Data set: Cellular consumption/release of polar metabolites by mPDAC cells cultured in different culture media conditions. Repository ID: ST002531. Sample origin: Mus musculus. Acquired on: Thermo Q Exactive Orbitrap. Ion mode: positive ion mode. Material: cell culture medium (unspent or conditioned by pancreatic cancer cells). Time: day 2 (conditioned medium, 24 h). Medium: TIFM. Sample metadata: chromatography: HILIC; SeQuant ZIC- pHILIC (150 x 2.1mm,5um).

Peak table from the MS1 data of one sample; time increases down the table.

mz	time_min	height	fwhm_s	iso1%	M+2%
172.153	5.44	7.2e4	23	-	-
209.154	5.44	6.2e4	24	-	-
250.052	5.44	5.8e4	14	-	-
144.157	5.44	5.8e4	7	-	-
232.155	5.44	5.8e4	22	-	-
570.996	5.44	4.5e4	13	-	-
190.087	5.46	7.0e5	14	12	-
377.175	5.46	6.0e5	11	22	-
144.081	5.46	3.3e5	11	15	-
503.422	5.46	2.6e5	17	-	-
257.150	5.46	2.3e5	33	-	-
159.508	5.46	2.1e5	4	-	-
174.113	5.46	1.6e5	14	-	-
91.055	5.46	1.6e5	17	-	-
168.069	5.46	1.5e5	13	-	-
826.718	5.46	1.4e5	24	-	-
107.049	5.46	1.3e5	11	-	-
383.218	5.46	1.2e5	25	-	-
171.077	5.46	1.2e5	19	-	-
331.166	5.46	1.2e5	10	-	-
478.148	5.46	1.1e5	12	-	-
155.107	5.46	1.1e5	72	-	-
145.098	5.46	1.1e5	33	-	-
225.124	5.46	9.1e4	26	-	-
174.076	5.46	9.0e4	19	-	-
161.108	5.46	8.4e4	16	-	-
173.117	5.46	8.4e4	25	-	-
113.035	5.46	8.1e4	14	-	-
244.119	5.46	8.0e4	17	-	-
149.024	5.46	7.8e4	26	-	-
340.349	5.46	7.1e4	14	-	-
82.048	5.46	6.8e4	29	-	-
214.181	5.46	6.6e4	28	-	-
360.173	5.46	5.5e4	10	-	-
115.618	5.46	5.3e4	19	-	-
113.242	5.46	5.0e4	5	-	-
70.637	5.46	4.8e4	6	-	-
82.647	5.46	4.7e4	8	-	-
98.811	5.46	4.3e4	17	-	-
404.219	5.48	9.1e5	16	26	-
